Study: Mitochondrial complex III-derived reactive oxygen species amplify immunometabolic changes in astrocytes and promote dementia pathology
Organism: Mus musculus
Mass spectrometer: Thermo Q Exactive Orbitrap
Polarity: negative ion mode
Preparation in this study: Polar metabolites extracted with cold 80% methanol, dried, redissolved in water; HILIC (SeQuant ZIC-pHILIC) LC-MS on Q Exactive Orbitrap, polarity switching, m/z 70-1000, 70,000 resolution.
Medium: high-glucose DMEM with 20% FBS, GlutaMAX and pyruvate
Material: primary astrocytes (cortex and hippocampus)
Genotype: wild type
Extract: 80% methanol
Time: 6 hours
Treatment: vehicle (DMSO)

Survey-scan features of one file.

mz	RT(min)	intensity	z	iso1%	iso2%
294.069	9.81	1.2e5	-	-	-
173.093	9.81	7.6e4	-	-	-
239.140	9.81	7.5e4	-	-	-
247.093	9.81	6.3e4	-	-	-
257.043	9.81	6.3e4	-	-	-
179.070	9.81	5.4e4	-	-	-
250.093	9.81	4.9e4	-	-	-
376.137	9.81	4.8e4	-	-	-
316.135	9.83	2.9e5	-	-	-
318.095	9.83	2.8e5	-	-	-
237.124	9.83	1.7e5	-	-	-
655.220	9.83	1.5e5	-	-	-
328.116	9.83	1.5e5	-	-	-
217.119	9.83	1.4e5	-	-	-
220.082	9.83	1.3e5	-	-	-
428.108	9.83	1.3e5	-	-	-
89.021	9.83	1.1e5	-	-	-
346.126	9.83	1.1e5	-	-	-
381.187	9.83	9.4e4	-	-	-
715.230	9.83	9.4e4	-	-	-
383.166	9.83	8.3e4	-	-	-
119.039	9.83	7.5e4	-	-	-
168.043	9.83	5.7e4	-	-	-
152.996	9.83	5.7e4	-	-	-
256.095	9.83	4.6e4	-	-	-
95.014	9.85	4.2e5	-	-	-
171.006	9.85	4.2e5	-	-	-
203.103	9.85	3.2e5	-	-	-
830.321	9.85	3.1e5	1	29	-
161.056	9.85	2.9e5	-	-	-
832.299	9.85	1.3e5	-	-	-
131.059	9.85	1.2e5	-	-	-
185.082	9.85	8.7e4	-	-	-
171.041	9.85	7.5e4	-	-	-
179.118	9.85	6.1e4	-	-	-
166.062	9.85	5.7e4	-	-	-
283.102	9.85	5.4e4	-	-	-
201.124	9.85	5.0e4	-	-	-
158.939	9.85	4.8e4	-	-	-
132.038	9.86	1.7e5	-	-	-
